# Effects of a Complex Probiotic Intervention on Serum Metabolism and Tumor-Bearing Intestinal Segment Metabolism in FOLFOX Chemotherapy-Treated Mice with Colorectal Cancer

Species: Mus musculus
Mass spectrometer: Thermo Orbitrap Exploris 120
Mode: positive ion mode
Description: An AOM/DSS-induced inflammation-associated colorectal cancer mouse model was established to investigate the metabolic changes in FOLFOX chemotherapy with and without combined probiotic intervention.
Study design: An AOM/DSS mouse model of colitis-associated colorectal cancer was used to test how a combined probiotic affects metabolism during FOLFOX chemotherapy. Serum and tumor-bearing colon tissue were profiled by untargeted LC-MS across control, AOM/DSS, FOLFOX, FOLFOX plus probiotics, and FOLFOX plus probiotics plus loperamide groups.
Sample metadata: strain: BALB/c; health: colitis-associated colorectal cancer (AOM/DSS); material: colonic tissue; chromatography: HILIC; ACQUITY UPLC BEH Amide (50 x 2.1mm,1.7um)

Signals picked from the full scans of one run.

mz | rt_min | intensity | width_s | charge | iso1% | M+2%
824.613 | 0.58 | 1.6e6 | 4 | 1 | 71 | -
88.401 | 0.58 | 1.3e6 | 3 | - | - | -
92.510 | 0.58 | 1.1e6 | 3 | - | - | -
92.958 | 0.58 | 1.1e6 | 3 | - | - | -
83.394 | 0.58 | 1.1e6 | 5 | - | - | -
93.182 | 0.58 | 9.8e5 | 3 | - | - | -
360.362 | 0.58 | 9.4e5 | 3 | - | - | -
762.542 | 0.58 | 8.0e5 | 5 | 1 | 45 | -
842.660 | 0.58 | 7.7e5 | 3 | - | - | -
874.568 | 0.58 | 7.2e5 | 3 | - | - | -
93.069 | 0.58 | 6.3e5 | 3 | - | - | -
92.621 | 0.58 | 5.9e5 | 3 | - | - | -
154.086 | 0.58 | 5.3e5 | 7 | - | - | -
93.293 | 0.58 | 5.2e5 | 3 | - | - | -
83.506 | 0.58 | 5.1e5 | 4 | - | - | -
762.482 | 0.58 | 5.0e5 | 3 | - | - | -
88.514 | 0.58 | 5.0e5 | 3 | - | - | -
786.481 | 0.58 | 4.5e5 | 4 | - | - | -
823.599 | 0.58 | 4.5e5 | 4 | - | - | -
203.102 | 0.58 | 4.4e5 | 7 | - | - | -
812.524 | 0.58 | 4.3e5 | 3 | - | - | -
564.358 | 0.58 | 4.2e5 | 6 | - | - | -
812.511 | 0.58 | 4.1e5 | 3 | - | - | -
86.285 | 0.58 | 4.0e5 | 3 | - | - | -
202.652 | 0.58 | 3.4e5 | 3 | - | - | -
89.731 | 0.59 | 2.3e6 | 5 | - | - | -
828.550 | 0.59 | 1.9e6 | 4 | 1 | 47 | -
738.542 | 0.59 | 1.4e6 | 6 | 1 | 56 | -
85.399 | 0.59 | 1.3e6 | 4 | - | - | -
83.170 | 0.59 | 1.2e6 | 5 | - | - | -
844.524 | 0.59 | 1.1e6 | 5 | 1 | 57 | -
85.511 | 0.59 | 6.5e5 | 4 | - | - | -
83.618 | 0.59 | 6.3e5 | 5 | - | - | -
83.282 | 0.59 | 4.4e5 | 5 | - | - | -
736.526 | 0.59 | 3.8e5 | 4 | - | - | -
88.510 | 0.59 | 3.6e5 | 5 | - | - | -
195.644 | 0.59 | 3.3e5 | 5 | - | - | -
746.512 | 0.60 | 1.2e6 | 6 | 1 | 45 | -
80.503 | 0.60 | 1.2e6 | 6 | - | - | -
80.615 | 0.60 | 4.8e5 | 6 | - | - | -
876.586 | 0.60 | 4.6e5 | 3 | - | - | -
144.065 | 0.60 | 3.5e5 | 5 | - | - | -
90.403 | 0.60 | 3.4e5 | 5 | - | - | -
800.612 | 0.61 | 1.1e6 | 5 | 1 | 46 | -
173.092 | 0.61 | 5.7e5 | 7 | - | - | -
90.291 | 0.61 | 4.8e5 | 5 | - | - | -
802.534 | 0.61 | 3.1e5 | 3 | - | - | -
89.395 | 0.61 | 2.9e5 | 4 | - | - | -
87.512 | 0.62 | 2.4e6 | 6 | - | - | -
87.288 | 0.62 | 1.9e6 | 5 | - | - | -
740.558 | 0.62 | 1.3e6 | 7 | 1 | 70 | -
795.569 | 0.62 | 1.1e6 | 6 | - | - | -
87.624 | 0.62 | 1.1e6 | 7 | - | - | -
82.733 | 0.62 | 7.7e5 | 7 | - | - | -
83.068 | 0.62 | 7.1e5 | 8 | - | - | -
86.729 | 0.62 | 5.0e5 | 6 | - | - | -
87.736 | 0.62 | 4.8e5 | 7 | - | - | -
784.703 | 0.62 | 3.3e5 | 4 | - | - | -
794.510 | 0.62 | 3.2e5 | 8 | - | - | -
189.644 | 0.62 | 2.9e5 | 7 | - | - | -
696.493 | 0.62 | 2.8e5 | 5 | - | - | -
716.558 | 0.64 | 2.8e6 | 8 | 1 | 46 | -
790.535 | 0.64 | 2.8e6 | 7 | 1 | 55 | -
82.957 | 0.64 | 1.6e6 | 8 | - | - | -
824.553 | 0.64 | 1.5e6 | 6 | 1 | 57 | -
184.073 | 0.64 | 1.3e6 | 11 | - | - | -
755.577 | 0.64 | 1.2e6 | 8 | - | - | -
730.573 | 0.64 | 1.2e6 | 8 | 1 | 34 | -
84.733 | 0.64 | 1.2e6 | 8 | - | - | -
778.532 | 0.64 | 1.0e6 | 6 | 1 | 56 | -
722.511 | 0.64 | 9.4e5 | 7 | 1 | 52 | -
84.062 | 0.64 | 8.1e5 | 7 | - | - | -
85.395 | 0.64 | 7.3e5 | 7 | - | - | -
714.541 | 0.64 | 6.4e5 | 4 | 1 | 34 | -
710.511 | 0.64 | 3.9e5 | 7 | - | - | -
84.947 | 0.64 | 3.6e5 | 4 | - | - | -
85.507 | 0.64 | 3.5e5 | 6 | - | - | -
370.368 | 0.65 | 1.7e6 | 5 | 1 | 25 | -
390.336 | 0.65 | 9.3e5 | 4 | - | - | -
788.519 | 0.65 | 6.4e5 | 5 | 1 | 68 | -
79.842 | 0.65 | 5.6e5 | 8 | - | - | -
698.511 | 0.65 | 4.3e5 | 7 | - | - | -
802.627 | 0.65 | 4.1e5 | 5 | - | - | -
82.729 | 0.65 | 3.5e5 | 3 | - | - | -
82.844 | 0.65 | 3.3e5 | 8 | - | - | -
783.068 | 0.65 | 3.0e5 | 9 | - | - | -
79.953 | 0.65 | 2.4e5 | 8 | - | - | -
368.352 | 0.66 | 2.7e6 | 5 | 1 | 26 | -
728.558 | 0.66 | 2.6e6 | 8 | 1 | 37 | -
770.509 | 0.66 | 1.4e6 | 11 | 1 | 46 | -
302.305 | 0.66 | 1.1e6 | 6 | 1 | 23 | -
256.299 | 0.66 | 8.6e5 | 5 | - | - | -
414.336 | 0.66 | 8.4e5 | 5 | 1 | 30 | -
738.506 | 0.66 | 7.3e5 | 9 | 1 | 45 | -
691.546 | 0.66 | 6.0e5 | 8 | - | - | -
392.352 | 0.66 | 5.3e5 | 5 | - | - | -
82.953 | 0.66 | 4.3e5 | 8 | - | - | -
608.383 | 0.66 | 3.3e5 | 4 | - | - | -
83.838 | 0.66 | 2.6e5 | 6 | - | - | -
190.148 | 0.66 | 2.5e5 | 7 | - | - | -
81.619 | 0.67 | 2.2e6 | 4 | - | - | -
81.507 | 0.67 | 2.0e6 | 8 | - | - | -
366.336 | 0.67 | 2.0e6 | 5 | 1 | 27 | -
700.526 | 0.67 | 1.9e6 | 7 | 1 | 41 | -
733.588 | 0.67 | 1.3e6 | 4 | - | - | -
704.558 | 0.67 | 1.1e6 | 5 | 1 | 49 | -
84.507 | 0.67 | 5.9e5 | 7 | - | - | -
81.171 | 0.67 | 5.6e5 | 8 | - | - | -
82.281 | 0.67 | 2.8e5 | 7 | - | - | -
262.139 | 0.67 | 2.6e5 | 4 | - | - | -
340.320 | 0.68 | 7.5e5 | 6 | - | - | -
168.113 | 0.68 | 6.3e5 | 7 | - | - | -
104.070 | 0.68 | 3.7e5 | 3 | - | - | -
752.521 | 0.68 | 3.3e5 | 6 | - | - | -
676.526 | 0.68 | 3.1e5 | 9 | - | - | -
314.305 | 0.68 | 2.8e5 | 4 | - | - | -
81.842 | 0.68 | 2.4e5 | 7 | - | - | -
121.051 | 0.68 | 2.3e5 | 4 | - | - | -
720.587 | 0.69 | 2.3e6 | 9 | 1 | 39 | 11
690.543 | 0.69 | 1.4e6 | 8 | - | - | -
728.520 | 0.69 | 1.2e6 | 9 | 1 | 49 | -
184.206 | 0.69 | 1.2e6 | 5 | - | - | -
78.505 | 0.69 | 1.2e6 | 4 | - | - | -
674.510 | 0.69 | 8.4e5 | 9 | 1 | 42 | -
372.243 | 0.69 | 8.0e5 | 4 | 1 | 27 | -
826.597 | 0.69 | 7.4e5 | 7 | 1 | 53 | -
702.506 | 0.69 | 4.0e5 | 8 | - | - | -
771.066 | 0.69 | 3.4e5 | 8 | - | - | -
758.062 | 0.69 | 2.7e5 | 5 | - | - | -
652.412 | 0.69 | 2.6e5 | 7 | - | - | -
692.558 | 0.70 | 2.4e6 | 8 | 1 | 49 | 11
81.731 | 0.70 | 1.0e6 | 9 | - | - | -
714.506 | 0.70 | 8.4e5 | 9 | 1 | 41 | -
690.506 | 0.70 | 8.0e5 | 10 | - | - | -
228.268 | 0.70 | 6.9e5 | 5 | - | - | -
732.467 | 0.70 | 6.7e5 | 7 | 1 | 50 | -
749.583 | 0.70 | 5.7e5 | 6 | - | - | -
269.160 | 0.70 | 5.6e5 | 7 | - | - | -
78.616 | 0.70 | 4.3e5 | 8 | - | - | -
322.273 | 0.70 | 4.2e5 | 5 | - | - | -
80.062 | 0.70 | 3.7e5 | 7 | - | - | -
511.302 | 0.70 | 3.1e5 | 11 | - | - | -
79.838 | 0.70 | 2.7e5 | 7 | - | - | -
78.281 | 0.70 | 2.6e5 | 6 | - | - | -
664.527 | 0.70 | 2.3e5 | 9 | - | - | -
168.065 | 0.71 | 8.1e5 | 13 | - | - | -
302.171 | 0.71 | 4.6e5 | 6 | - | - | -
678.542 | 0.71 | 2.7e5 | 3 | - | - | -
811.662 | 0.71 | 2.3e5 | 9 | - | - | -
113.071 | 0.72 | 3.2e6 | 5 | 1 | 6 | -
170.081 | 0.72 | 2.7e6 | 9 | 1 | 8 | -
692.521 | 0.72 | 1.2e6 | 7 | 1 | 50 | 17
78.505 | 0.72 | 1.1e6 | 4 | - | - | -
300.191 | 0.72 | 1.1e6 | 6 | 1 | 19 | -
99.055 | 0.72 | 8.2e5 | 7 | - | - | -
150.055 | 0.72 | 6.0e5 | 16 | - | - | -
81.045 | 0.72 | 5.3e5 | 9 | - | - | -
288.289 | 0.72 | 4.1e5 | 5 | - | - | -
750.600 | 0.72 | 3.4e5 | 6 | - | - | -
323.105 | 0.72 | 3.1e5 | 9 | - | - | -
842.586 | 0.72 | 3.1e5 | 9 | - | - | -
688.491 | 0.72 | 3.0e5 | 9 | - | - | -
788.538 | 0.72 | 2.6e5 | 5 | - | - | -
86.096 | 0.72 | 2.5e5 | 26 | - | - | -
813.680 | 0.72 | 2.5e5 | 10 | - | - | -
703.510 | 0.72 | 2.5e5 | 4 | - | - | -
122.071 | 0.72 | 2.3e5 | 9 | - | - | -
678.506 | 0.73 | 1.6e6 | 8 | 1 | 39 | -
242.113 | 0.73 | 8.4e5 | 6 | - | - | -
173.071 | 0.73 | 7.2e5 | 25 | - | - | -
428.373 | 0.73 | 6.9e5 | 10 | - | - | -
802.594 | 0.73 | 6.0e5 | 9 | 1 | 48 | -
320.145 | 0.73 | 4.9e5 | 5 | - | - | -
448.342 | 0.73 | 4.5e5 | 11 | - | - | -
260.258 | 0.73 | 4.4e5 | 4 | - | - | -
177.066 | 0.73 | 4.2e5 | 11 | - | - | -
358.227 | 0.73 | 3.6e5 | 5 | - | - | -
99.092 | 0.73 | 3.5e5 | 22 | - | - | -
500.303 | 0.73 | 3.3e5 | 9 | - | - | -
691.510 | 0.73 | 3.2e5 | 9 | - | - | -
750.594 | 0.73 | 3.1e5 | 5 | - | - | -
391.284 | 0.73 | 2.3e5 | 5 | - | - | -
226.180 | 0.75 | 2.2e6 | 3 | 1 | 13 | -
244.190 | 0.75 | 1.5e6 | 3 | - | - | -
800.581 | 0.75 | 5.6e5 | 9 | 1 | 69 | -
246.133 | 0.75 | 4.6e5 | 7 | - | - | -
822.560 | 0.75 | 3.2e5 | 4 | - | - | -
517.331 | 0.75 | 2.8e5 | 7 | - | - | -
140.082 | 0.75 | 2.7e5 | 7 | - | - | -
270.315 | 0.76 | 1.1e6 | 5 | 1 | 16 | -
251.077 | 0.76 | 1.1e6 | 5 | - | - | -
337.237 | 0.76 | 8.6e5 | 7 | 1 | 22 | -
529.529 | 0.76 | 6.8e5 | 7 | 1 | 34 | -
701.561 | 0.76 | 5.2e5 | 18 | - | - | -
171.091 | 0.76 | 5.0e5 | 23 | - | - | -
97.076 | 0.76 | 4.9e5 | 28 | - | - | -
281.095 | 0.76 | 4.8e5 | 11 | - | - | -
372.274 | 0.76 | 4.2e5 | 9 | - | - | -
664.490 | 0.76 | 2.6e5 | 7 | - | - | -
814.560 | 0.76 | 2.5e5 | 13 | 1 | 61 | -
177.087 | 0.77 | 2.6e6 | 3 | - | - | -
108.055 | 0.77 | 1.8e6 | 25 | - | - | -
400.306 | 0.77 | 8.0e5 | 7 | 1 | 23 | -
159.076 | 0.77 | 7.3e5 | 5 | - | - | -
426.357 | 0.77 | 5.4e5 | 11 | 1 | 33 | -
152.070 | 0.77 | 5.1e5 | 12 | - | - | -
120.065 | 0.77 | 3.7e5 | 7 | - | - | -
167.081 | 0.77 | 3.3e5 | 27 | - | - | -
660.512 | 0.77 | 2.7e5 | 11 | - | - | -
167.093 | 0.77 | 2.5e5 | 6 | - | - | -
775.563 | 0.77 | 2.4e5 | 7 | - | - | -
331.197 | 0.77 | 2.3e5 | 9 | - | - | -
274.274 | 0.78 | 2.3e6 | 18 | 1 | 19 | -
217.118 | 0.78 | 1.8e6 | 4 | - | - | -
166.050 | 0.78 | 1.5e6 | 7 | - | - | -
248.114 | 0.78 | 1.3e6 | 5 | - | - | -
189.066 | 0.78 | 6.1e5 | 25 | - | - | -
110.071 | 0.78 | 5.7e5 | 25 | - | - | -
430.404 | 0.78 | 4.4e5 | 5 | - | - | -
187.107 | 0.78 | 3.9e5 | 7 | - | - | -
305.186 | 0.78 | 3.6e5 | 7 | - | - | -
175.086 | 0.78 | 3.1e5 | 24 | - | - | -
452.221 | 0.78 | 2.9e5 | 13 | - | - | -
705.586 | 0.79 | 5.2e5 | 12 | - | - | -
398.290 | 0.79 | 4.7e5 | 9 | - | - | -
545.272 | 0.79 | 4.0e5 | 10 | - | - | -
729.595 | 0.79 | 3.1e5 | 15 | - | - | -
242.284 | 0.80 | 2.5e6 | 6 | 1 | 17 | -
232.129 | 0.80 | 1.6e6 | 5 | 1 | 11 | -
214.118 | 0.80 | 1.1e6 | 5 | - | - | -
149.071 | 0.80 | 5.3e5 | 23 | - | - | -
281.149 | 0.80 | 4.2e5 | 6 | - | - | -
200.128 | 0.80 | 2.9e5 | 24 | - | - | -
267.109 | 0.80 | 2.8e5 | 5 | - | - | -
169.076 | 0.81 | 2.6e6 | 24 | - | - | -
346.331 | 0.81 | 1.0e6 | 7 | - | - | -
215.102 | 0.81 | 6.7e5 | 5 | - | - | -
282.119 | 0.81 | 4.8e5 | 6 | - | - | -
444.332 | 0.81 | 4.0e5 | 5 | - | - | -
497.279 | 0.81 | 3.5e5 | 12 | - | - | -
412.269 | 0.81 | 2.9e5 | 9 | - | - | -
97.040 | 0.81 | 2.8e5 | 28 | - | - | -
340.107 | 0.81 | 2.6e5 | 23 | - | - | -
426.148 | 0.81 | 2.5e5 | 11 | - | - | -
359.221 | 0.81 | 2.5e5 | 10 | - | - | -
513.318 | 0.81 | 2.5e5 | 11 | - | - | -
306.118 | 0.81 | 2.4e5 | 27 | - | - | -
442.317 | 0.81 | 2.3e5 | 5 | - | - | -
194.154 | 0.81 | 2.3e5 | 5 | - | - | -
200.237 | 0.82 | 1.1e6 | 6 | 1 | 15 | -
286.310 | 0.82 | 9.3e5 | 8 | 1 | 19 | -
440.300 | 0.82 | 7.9e5 | 7 | 1 | 30 | -
145.072 | 0.83 | 1.4e6 | 5 | - | - | -
248.124 | 0.83 | 6.7e5 | 6 | - | - | -
215.054 | 0.83 | 6.2e5 | 5 | - | - | -
591.318 | 0.83 | 3.5e5 | 4 | - | - | -
414.285 | 0.83 | 3.5e5 | 6 | - | - | -
73.040 | 0.83 | 3.2e5 | 6 | - | - | -
199.080 | 0.84 | 1.8e6 | 5 | - | - | -
103.050 | 0.84 | 1.0e6 | 4 | - | - | -
140.118 | 0.84 | 4.7e5 | 28 | - | - | -
115.050 | 0.84 | 3.9e5 | 5 | - | - | -
102.066 | 0.84 | 3.3e5 | 5 | - | - | -
116.045 | 0.84 | 3.1e5 | 5 | - | - | -
197.064 | 0.86 | 2.3e6 | 4 | - | - | -
213.038 | 0.86 | 6.9e5 | 4 | - | - | -
417.224 | 0.86 | 3.3e5 | 7 | - | - | -
390.285 | 0.86 | 3.2e5 | 5 | - | - | -
180.088 | 0.86 | 3.1e5 | 5 | - | - | -
100.076 | 0.86 | 2.9e5 | 32 | - | - | -
85.040 | 0.86 | 2.3e5 | 5 | - | - | -
235.119 | 0.87 | 8.7e5 | 7 | - | - | -
290.134 | 0.87 | 7.0e5 | 7 | - | - | -
317.182 | 0.87 | 3.9e5 | 7 | - | - | -
378.321 | 0.87 | 3.6e5 | 2 | - | - | -
191.081 | 0.87 | 3.4e5 | 23 | - | - | -
129.066 | 0.87 | 3.2e5 | 26 | - | - | -
169.060 | 0.87 | 3.1e5 | 16 | - | - | -
351.215 | 0.87 | 2.5e5 | 15 | - | - | -
307.201 | 0.88 | 1.6e6 | 3 | - | - | -
355.246 | 0.88 | 1.1e6 | 3 | 1 | 22 | -
393.225 | 0.88 | 8.8e5 | 15 | 1 | 27 | -
297.242 | 0.88 | 8.7e5 | 3 | - | - | -
333.263 | 0.88 | 8.7e5 | 3 | - | - | -
279.232 | 0.88 | 7.6e5 | 3 | - | - | -
388.269 | 0.88 | 6.6e5 | 16 | 1 | 29 | -
315.253 | 0.88 | 4.3e5 | 3 | - | - | -
258.145 | 0.88 | 3.7e5 | 3 | - | - | -
128.082 | 0.88 | 3.6e5 | 11 | - | - | -
303.166 | 0.88 | 3.4e5 | 3 | - | - | -
312.116 | 0.88 | 2.8e5 | 5 | - | - | -
232.227 | 0.88 | 2.8e5 | 3 | - | - | -
129.102 | 0.88 | 2.6e5 | 35 | - | - | -
350.232 | 0.88 | 2.5e5 | 3 | - | - | -
210.112 | 0.88 | 2.4e5 | 5 | - | - | -
410.326 | 0.89 | 3.2e6 | 3 | 1 | 23 | -
830.650 | 0.89 | 2.4e6 | 3 | 1 | 50 | -
87.288 | 0.89 | 2.1e6 | 2 | - | - | -
566.332 | 0.89 | 1.9e6 | 3 | 1 | 30 | -
438.358 | 0.89 | 1.5e6 | 3 | - | - | -
260.160 | 0.89 | 1.2e6 | 3 | - | - | -
87.400 | 0.89 | 1.2e6 | 3 | - | - | -
431.255 | 0.89 | 7.1e5 | 3 | - | - | -
331.197 | 0.89 | 6.0e5 | 3 | - | - | -
326.088 | 0.89 | 5.1e5 | 5 | - | - | -
272.294 | 0.89 | 5.1e5 | 4 | - | - | -
877.579 | 0.89 | 4.6e5 | 3 | - | - | -
377.230 | 0.89 | 4.5e5 | 11 | - | - | -
415.281 | 0.89 | 4.3e5 | 3 | - | - | -
375.289 | 0.89 | 4.1e5 | 3 | - | - | -
319.227 | 0.89 | 3.7e5 | 4 | - | - | -
214.253 | 0.89 | 3.6e5 | 6 | - | - | -
482.347 | 0.89 | 3.5e5 | 3 | - | - | -
316.284 | 0.89 | 3.0e5 | 5 | - | - | -
541.364 | 0.89 | 2.9e5 | 3 | - | - | -
524.394 | 0.89 | 2.8e5 | 3 | - | - | -
577.220 | 0.89 | 2.5e5 | 5 | - | - | -
295.227 | 0.89 | 2.4e5 | 5 | - | - | -
301.216 | 0.89 | 2.4e5 | 4 | - | - | -
262.139 | 0.90 | 1.9e6 | 4 | 1 | 12 | -
710.593 | 0.90 | 1.2e6 | 3 | - | - | -
181.028 | 0.90 | 1.1e6 | 23 | - | - | -
516.233 | 0.90 | 7.2e5 | 5 | 1 | 30 | -
300.289 | 0.90 | 6.1e5 | 3 | - | - | -
361.208 | 0.90 | 4.2e5 | 12 | - | - | -
500.259 | 0.90 | 3.9e5 | 5 | - | - | -
589.302 | 0.90 | 3.3e5 | 5 | 1 | 48 | -
449.266 | 0.90 | 2.9e5 | 13 | - | - | -
282.279 | 0.90 | 2.8e5 | 4 | - | - | -
313.273 | 0.90 | 2.6e5 | 14 | - | - | -
610.406 | 0.90 | 2.5e5 | 3 | - | - | -
899.560 | 0.90 | 2.5e5 | 3 | - | - | -
151.123 | 0.90 | 2.3e5 | 3 | - | - | -
201.087 | 0.91 | 3.0e6 | 3 | 1 | 9 | -
335.221 | 0.91 | 1.9e6 | 6 | 1 | 22 | -
485.287 | 0.91 | 1.8e6 | 14 | 1 | 25 | -
317.211 | 0.91 | 1.5e6 | 4 | 1 | 21 | -
104.107 | 0.91 | 1.2e6 | 37 | - | - | -
125.038 | 0.91 | 1.0e6 | 3 | - | - | -
313.154 | 0.91 | 8.9e5 | 6 | 1 | 20 | -
400.342 | 0.91 | 6.9e5 | 18 | 1 | 25 | -
371.229 | 0.91 | 6.4e5 | 15 | 1 | 18 | -
199.001 | 0.91 | 5.4e5 | 25 | - | - | -
258.279 | 0.91 | 5.2e5 | 3 | - | - | -
523.243 | 0.91 | 4.7e5 | 11 | 1 | 24 | -
375.213 | 0.91 | 3.2e5 | 5 | - | - | -
95.060 | 0.91 | 2.9e5 | 7 | - | - | -
391.188 | 0.91 | 2.8e5 | 5 | - | - | -
776.578 | 0.91 | 2.6e5 | 4 | - | - | -
340.129 | 0.91 | 2.4e5 | 5 | - | - | -
288.155 | 0.92 | 2.3e6 | 5 | 1 | 13 | -
165.051 | 0.92 | 2.2e6 | 22 | - | - | -
423.214 | 0.92 | 1.6e6 | 5 | 1 | 25 | -
467.277 | 0.92 | 1.0e6 | 14 | 1 | 26 | -
70.029 | 0.92 | 9.7e5 | 28 | - | - | -
240.095 | 0.92 | 6.6e5 | 4 | - | - | -
507.269 | 0.92 | 4.8e5 | 14 | 1 | 32 | -
256.069 | 0.92 | 4.4e5 | 5 | - | - | -
273.091 | 0.92 | 3.6e5 | 3 | - | - | -
128.143 | 0.92 | 3.6e5 | 33 | - | - | -
356.104 | 0.92 | 3.0e5 | 5 | - | - | -
357.213 | 0.92 | 2.8e5 | 10 | - | - | -
251.102 | 0.92 | 2.7e5 | 7 | - | - | -
202.180 | 0.92 | 2.4e5 | 9 | - | - | -
407.240 | 0.93 | 2.7e6 | 5 | 1 | 23 | -
183.061 | 0.93 | 4.3e5 | 20 | - | - | -
310.137 | 0.93 | 3.0e5 | 5 | - | - | -
167.048 | 0.93 | 3.0e5 | 25 | - | - | -
126.102 | 0.93 | 3.0e5 | 23 | - | - | -
113.046 | 0.93 | 2.7e5 | 20 | - | - | -
170.092 | 0.94 | 1.9e6 | 11 | - | - | -
271.140 | 0.94 | 3.5e5 | 5 | - | - | -
326.111 | 0.94 | 3.0e5 | 5 | - | - | -
446.399 | 0.94 | 2.6e5 | 3 | - | - | -
104.992 | 0.94 | 2.5e5 | 23 | - | - | -
432.420 | 0.94 | 2.3e5 | 4 | - | - | -
186.221 | 0.95 | 2.5e6 | 7 | 1 | 13 | -
173.107 | 0.95 | 3.1e5 | 3 | - | - | -
212.103 | 0.95 | 2.7e5 | 6 | - | - | -
339.137 | 0.95 | 2.4e5 | 15 | - | - | -
122.081 | 0.97 | 5.1e5 | 23 | - | - | -
331.197 | 0.97 | 5.0e5 | 5 | - | - | -
492.345 | 0.97 | 4.8e5 | 11 | 1 | 29 | -
369.153 | 0.97 | 3.6e5 | 6 | - | - | -
72.081 | 0.97 | 3.3e5 | 20 | - | - | -
283.103 | 0.97 | 2.9e5 | 8 | - | - | -
157.097 | 0.97 | 2.3e5 | 6 | - | - | -
151.061 | 0.98 | 5.4e5 | 8 | - | - | -
188.201 | 0.98 | 5.2e5 | 5 | - | - | -
158.165 | 0.98 | 4.7e5 | 21 | - | - | -
599.369 | 0.98 | 2.6e5 | 5 | 1 | 48 | -
308.269 | 0.98 | 2.3e5 | 4 | - | - | -
353.180 | 0.98 | 2.3e5 | 6 | - | - | -
244.129 | 0.99 | 1.8e6 | 4 | 1 | 10 | -
140.002 | 0.99 | 1.1e6 | 19 | - | - | -
74.060 | 0.99 | 6.4e5 | 22 | - | - | -
124.024 | 0.99 | 3.8e5 | 17 | - | - | -
119.081 | 0.99 | 2.6e5 | 5 | - | - | -
150.112 | 1.00 | 1.0e6 | 5 | - | - | -
409.199 | 1.00 | 5.5e5 | 16 | - | - | -
